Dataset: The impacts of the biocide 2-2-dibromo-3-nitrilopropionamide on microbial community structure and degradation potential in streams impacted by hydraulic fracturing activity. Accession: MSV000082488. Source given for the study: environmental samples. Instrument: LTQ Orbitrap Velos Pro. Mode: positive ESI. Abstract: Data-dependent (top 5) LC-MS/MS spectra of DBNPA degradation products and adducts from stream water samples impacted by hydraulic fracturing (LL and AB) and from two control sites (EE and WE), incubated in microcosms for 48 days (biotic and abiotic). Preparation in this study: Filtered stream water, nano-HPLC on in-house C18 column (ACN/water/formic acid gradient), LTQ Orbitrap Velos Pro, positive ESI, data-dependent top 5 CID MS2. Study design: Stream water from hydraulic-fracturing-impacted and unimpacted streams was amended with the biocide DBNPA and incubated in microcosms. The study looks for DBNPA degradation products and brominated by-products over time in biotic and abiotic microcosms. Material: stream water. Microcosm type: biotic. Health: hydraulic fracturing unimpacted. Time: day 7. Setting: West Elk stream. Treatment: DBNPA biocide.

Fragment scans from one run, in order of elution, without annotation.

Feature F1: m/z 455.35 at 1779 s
+++ [> 33 %]: 437.3393 436.3363 | ++ [8–33 %]: 455.3498 338.2343 337.2317 336.2283 226.1914 210.1682 209.1648 | + [≤ 8 %]: 435.3326 418.3257 227.1948 211.1522 210.1487

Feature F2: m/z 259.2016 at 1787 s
+++ [> 33 %]: 227.1754 209.1648 | ++ [8–33 %]: 259.2016 210.1488 100.1121 | + [≤ 8 %]: 242.1751 117.1387

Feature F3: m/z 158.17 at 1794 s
+++ [> 33 %]: 140.1070 114.0913 | ++ [8–33 %]: 113.0597 | + [≤ 8 %]: 141.0910 100.0757

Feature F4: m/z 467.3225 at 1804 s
+++ [> 33 %]: 449.3123 | ++ [8–33 %]: 354.2386 337.2122 | + [≤ 8 %]: 336.2280

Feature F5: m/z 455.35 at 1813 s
+++ [> 33 %]: 437.3394 436.3364 | ++ [8–33 %]: 455.3498 337.2317 226.1914 210.1683 209.1649 | + [≤ 8 %]: 435.3326 418.3261 338.2344 336.2283 227.1949 211.1524 210.1489

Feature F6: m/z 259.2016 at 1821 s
+++ [> 33 %]: 227.1754 209.1648 | ++ [8–33 %]: 259.2017 210.1488 100.1121 | + [≤ 8 %]: 242.1750 117.1386

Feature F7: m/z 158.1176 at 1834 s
+++ [> 33 %]: 140.1070 114.0914 | ++ [8–33 %]: 113.0597 | + [≤ 8 %]: 141.0911 100.0756

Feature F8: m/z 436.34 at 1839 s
+++ [> 33 %]: 418.3258 337.2316 336.2281 226.1914 | ++ [8–33 %]: 436.3361 417.3222 227.1948 210.1682 210.1488 209.1648 | + [≤ 8 %]: 335.2441 228.1595 211.1523

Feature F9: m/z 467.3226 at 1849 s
+++ [> 33 %]: 449.3123 | ++ [8–33 %]: 354.2386 337.2121 | + [≤ 8 %]: 336.2281

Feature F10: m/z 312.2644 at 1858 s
+++ [> 33 %]: 312.2644 295.2380 244.2020 227.1754 209.1648 168.1747 | ++ [8–33 %]: 294.2539 210.1488 185.2011 100.1121 | + [≤ 8 %]: 277.2274 166.1588

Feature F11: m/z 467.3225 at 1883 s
+++ [> 33 %]: 449.3124 | ++ [8–33 %]: 354.2387 337.2122 | + [≤ 8 %]: 336.2281

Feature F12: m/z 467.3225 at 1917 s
+++ [> 33 %]: 449.3124 | ++ [8–33 %]: 354.2387 337.2123 | + [≤ 8 %]: 336.2281

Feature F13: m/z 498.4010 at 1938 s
+++ [> 33 %]: 481.3033 | ++ [8–33 %]: 463.2920 455.3236 454.3470 385.3189 382.2329 337.2141 | + [≤ 8 %]: 481.7346 480.8516 429.3132 404.2969 401.8526 366.8090 354.2375 261.3266 205.9281 182.2321 182.0740

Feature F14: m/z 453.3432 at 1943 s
+++ [> 33 %]: 435.3343 | ++ [8–33 %]: 453.3451 336.2293 209.1656 | + [≤ 8 %]: 226.1923

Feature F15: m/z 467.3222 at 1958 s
+++ [> 33 %]: 449.3124 | ++ [8–33 %]: 354.2387 337.2123 | + [≤ 8 %]: 336.2280

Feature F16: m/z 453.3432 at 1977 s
+++ [> 33 %]: 435.3343 | ++ [8–33 %]: 453.3449 336.2293 209.1656 | + [≤ 8 %]: 226.1922

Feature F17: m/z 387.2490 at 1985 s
+++ [> 33 %]: 369.2383 | ++ [8–33 %]: 355.2227 337.2122

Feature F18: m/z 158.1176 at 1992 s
+++ [> 33 %]: 140.1070 114.0913 | ++ [8–33 %]: 113.0596 | + [≤ 8 %]: 141.0909 114.1106 100.0757

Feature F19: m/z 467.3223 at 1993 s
+++ [> 33 %]: 449.3123 | ++ [8–33 %]: 354.2387 337.2123 | + [≤ 8 %]: 336.2283

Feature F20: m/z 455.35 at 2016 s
+++ [> 33 %]: 455.3496 436.3360 | ++ [8–33 %]: 437.3391 337.2316 210.1683 209.1649 | + [≤ 8 %]: 418.3258 336.2283 227.1949 226.1915

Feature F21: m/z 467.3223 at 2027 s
+++ [> 33 %]: 449.3123 | ++ [8–33 %]: 354.2386 337.2122 | + [≤ 8 %]: 336.2283

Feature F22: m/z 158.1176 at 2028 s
+++ [> 33 %]: 140.1070 114.0913 | ++ [8–33 %]: 113.0597 | + [≤ 8 %]: 141.0908 100.0756

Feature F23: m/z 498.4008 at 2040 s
+++ [> 33 %]: 481.3035 | ++ [8–33 %]: 463.2919 455.3242 454.3471 410.2635 385.3183 382.2361 337.2130 | + [≤ 8 %]: 481.7357 468.3408 443.2885 426.2602 407.3398 298.2016 293.8193 283.8167 278.7442 135.8512

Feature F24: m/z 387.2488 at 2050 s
+++ [> 33 %]: 369.2382 | ++ [8–33 %]: 355.2227 337.2122

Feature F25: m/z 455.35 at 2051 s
+++ [> 33 %]: 455.3495 436.3360 | ++ [8–33 %]: 337.2316 210.1682 209.1649 | + [≤ 8 %]: 418.3260 336.2282 227.1948 226.1914 211.1522

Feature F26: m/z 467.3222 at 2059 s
+++ [> 33 %]: 449.3123 | ++ [8–33 %]: 354.2387 337.2123 | + [≤ 8 %]: 336.2281

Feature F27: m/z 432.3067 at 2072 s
+++ [> 33 %]: 336.2281 333.2006 322.9163 320.9191 209.1649 | ++ [8–33 %]: 416.2921 415.3066 377.8099 374.4275 351.2041 332.1981 318.9233 245.8753 237.7848 210.9504 210.1486 208.1327 176.2137

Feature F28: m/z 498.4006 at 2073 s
+++ [> 33 %]: 481.3044 | ++ [8–33 %]: 463.2939 455.3248 454.3490 443.2860 385.3201 382.2350 354.2396 337.2133 | + [≤ 8 %]: 454.2889 437.3167 429.3102 410.2661 355.2232 351.1911 316.2230 307.2042 129.8242

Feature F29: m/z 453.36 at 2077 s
+++ [> 33 %]: 435.3333 | ++ [8–33 %]: 336.2285 209.1651 | + [≤ 8 %]: 226.1917

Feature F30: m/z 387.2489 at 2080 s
+++ [> 33 %]: 370.2418 | ++ [8–33 %]: 356.2259 338.2155

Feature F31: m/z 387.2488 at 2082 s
+++ [> 33 %]: 369.2382 337.2122 | ++ [8–33 %]: 355.2227

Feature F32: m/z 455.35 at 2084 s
+++ [> 33 %]: 455.3497 436.3361 | ++ [8–33 %]: 437.3394 337.2317 210.1683 209.1649 | + [≤ 8 %]: 418.3260 336.2283 227.1949 226.1915

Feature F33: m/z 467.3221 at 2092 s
+++ [> 33 %]: 449.3122 | ++ [8–33 %]: 354.2387 337.2122 | + [≤ 8 %]: 336.2282

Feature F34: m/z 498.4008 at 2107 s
+++ [> 33 %]: 481.3039 | ++ [8–33 %]: 463.2918 455.3246 454.3488 443.2867 426.2603 385.3176 382.2354 337.2137 | + [≤ 8 %]: 354.2389 220.2289

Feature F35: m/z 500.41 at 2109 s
+++ [> 33 %]: 482.3706 470.3706 | ++ [8–33 %]: 482.3066

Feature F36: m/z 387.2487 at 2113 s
+++ [> 33 %]: 370.2419 | ++ [8–33 %]: 356.2260 338.2156

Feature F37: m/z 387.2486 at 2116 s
+++ [> 33 %]: 369.2382 337.2122 | ++ [8–33 %]: 387.2488 355.2228 | + [≤ 8 %]: 242.1751 228.1595 227.1756 210.1490

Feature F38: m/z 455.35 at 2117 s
+++ [> 33 %]: 455.3497 436.3362 | ++ [8–33 %]: 337.2317 210.1683 209.1650 | + [≤ 8 %]: 437.3395 418.3261 336.2284 227.1949 226.1915

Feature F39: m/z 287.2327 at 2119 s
+++ [> 33 %]: 287.2330 128.1434 | ++ [8–33 %]: 255.2068 237.1962 210.1488 177.0675 145.1700

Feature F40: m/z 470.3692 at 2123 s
+++ [> 33 %]: 470.3699 453.3435 | ++ [8–33 %]: 452.3584 435.3330 354.2385 343.3066 337.2121 336.2281 244.2020 210.1489 209.1648 | + [≤ 8 %]: 451.3279 227.1754 226.1914

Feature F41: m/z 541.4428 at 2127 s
+++ [> 33 %]: 453.3444 | ++ [8–33 %]: 523.3317 514.3610 486.3633 484.3494 371.2644 328.2583 | + [≤ 8 %]: 531.7921 517.9705 466.3369 455.3163 426.4872 398.2878 393.2525 300.2287 293.2860 285.2395 226.8850

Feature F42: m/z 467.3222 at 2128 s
+++ [> 33 %]: 449.3123 | ++ [8–33 %]: 354.2388 337.2123 | + [≤ 8 %]: 336.2282

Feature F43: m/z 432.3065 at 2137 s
+++ [> 33 %]: 415.3066 336.2279 333.2003 332.1964 322.9162 320.9183 209.1647 | ++ [8–33 %]: 432.3047 414.2932 371.0042 318.9220 268.0677 226.7557 210.9494 210.1488 205.1336 128.9509 112.1109

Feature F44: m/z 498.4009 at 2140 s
+++ [> 33 %]: 481.3038 | ++ [8–33 %]: 463.2943 455.3242 454.3480 443.2868 382.2362 354.2390 337.2128 | + [≤ 8 %]: 491.2958 438.1624 426.2628 410.2649 385.3177 145.8375

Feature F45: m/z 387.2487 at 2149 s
+++ [> 33 %]: 369.2381 337.2121 | ++ [8–33 %]: 387.2487 355.2227 | + [≤ 8 %]: 227.1755

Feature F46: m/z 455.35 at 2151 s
+++ [> 33 %]: 455.3495 436.3360 | ++ [8–33 %]: 337.2316 210.1682 209.1649 | + [≤ 8 %]: 418.3259 336.2282 227.1948 226.1914 211.1522 210.1488

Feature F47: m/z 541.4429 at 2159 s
+++ [> 33 %]: 453.3424 | ++ [8–33 %]: 523.3287 486.3373 441.3328 423.3199 202.1073 | + [≤ 8 %]: 506.1614 505.6919 431.5122 401.4914 390.2704 346.2295 341.2435 332.7591 320.3318 307.0576 268.0849 182.1981

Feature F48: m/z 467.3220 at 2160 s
+++ [> 33 %]: 449.3122 | ++ [8–33 %]: 354.2387 337.2122 | + [≤ 8 %]: 336.2281

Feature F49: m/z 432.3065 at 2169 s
+++ [> 33 %]: 333.2002 332.1958 322.9159 320.9191 209.1647 | ++ [8–33 %]: 432.3058 421.1610 415.3076 415.2549 414.2923 402.4217 397.7430 386.2375 336.2299 324.1604 210.9494 210.1480 170.1095

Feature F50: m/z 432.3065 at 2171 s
+++ [> 33 %]: 415.3069 336.2278 334.2124 320.9190 292.2022 209.1650 | ++ [8–33 %]: 416.2917 415.2074 333.2271 322.9159 307.2384 226.1913 224.1759 210.1490 208.1330 207.1492 | + [≤ 8 %]: 389.3272 386.3166

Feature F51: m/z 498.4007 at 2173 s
+++ [> 33 %]: 481.3042 | ++ [8–33 %]: 463.2944 455.3254 454.3491 443.2881 385.3193 382.2353 354.2408 337.2144 | + [≤ 8 %]: 489.0806 465.3105 445.2845 437.3126 426.2615 410.2686 319.2324 205.8691

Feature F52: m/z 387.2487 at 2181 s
+++ [> 33 %]: 369.2383 337.2122 | ++ [8–33 %]: 387.2489 355.2229 | + [≤ 8 %]: 242.1752 228.1596 227.1756 210.1490

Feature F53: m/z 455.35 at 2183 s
+++ [> 33 %]: 455.3495 436.3362 | ++ [8–33 %]: 337.2317 210.1682 209.1649 | + [≤ 8 %]: 418.3260 336.2283 227.1948 226.1914 211.1522 210.1489

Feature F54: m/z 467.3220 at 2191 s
+++ [> 33 %]: 449.3122 | ++ [8–33 %]: 354.2388 337.2122 | + [≤ 8 %]: 336.2281

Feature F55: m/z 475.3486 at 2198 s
+++ [> 33 %]: 387.2489 | ++ [8–33 %]: 459.2817 449.0303 439.2401 430.2731 353.7237 327.9174 312.3080 302.6930 249.2826 225.8738 194.8291 159.1709 148.0963 | + [≤ 8 %]: 184.9912

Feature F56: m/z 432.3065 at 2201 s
+++ [> 33 %]: 322.9161 320.9192 | ++ [8–33 %]: 415.3079 415.2536 414.2973 336.2280 333.2007 319.9248 318.9243 210.9508 209.1654 208.9529 | + [≤ 8 %]: 432.3064 372.2081 332.1988 264.1537 226.8739 107.9952

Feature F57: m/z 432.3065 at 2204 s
+++ [> 33 %]: 415.3065 336.2283 334.2124 322.9161 320.9193 209.1647 | ++ [8–33 %]: 416.2906 353.2498 307.2385 292.2022 226.1911 224.1757 210.9504 210.1489 208.1334 207.1488 190.1225 | + [≤ 8 %]: 389.3284

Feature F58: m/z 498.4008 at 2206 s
+++ [> 33 %]: 481.3039 | ++ [8–33 %]: 463.2943 455.3243 454.3482 453.3303 443.2869 385.3182 382.2351 354.2384 337.2131 | + [≤ 8 %]: 481.3473 472.5211 440.3421 426.2627 355.2246 306.3750 205.0708 149.0807

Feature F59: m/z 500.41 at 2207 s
+++ [> 33 %]: 482.3055 | ++ [8–33 %]: 483.3175 482.3735 464.2957 456.3250 455.3512 455.2499 453.3367 338.2163 | + [≤ 8 %]: 474.7064 456.6972 446.2813 393.7369 386.3217 383.3551 383.2368 355.2408 337.2115

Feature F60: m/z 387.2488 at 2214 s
+++ [> 33 %]: 369.2382 355.2228 337.2122 | ++ [8–33 %]: 387.2487 210.1489 | + [≤ 8 %]: 370.2417 242.1751 228.1595 227.1755
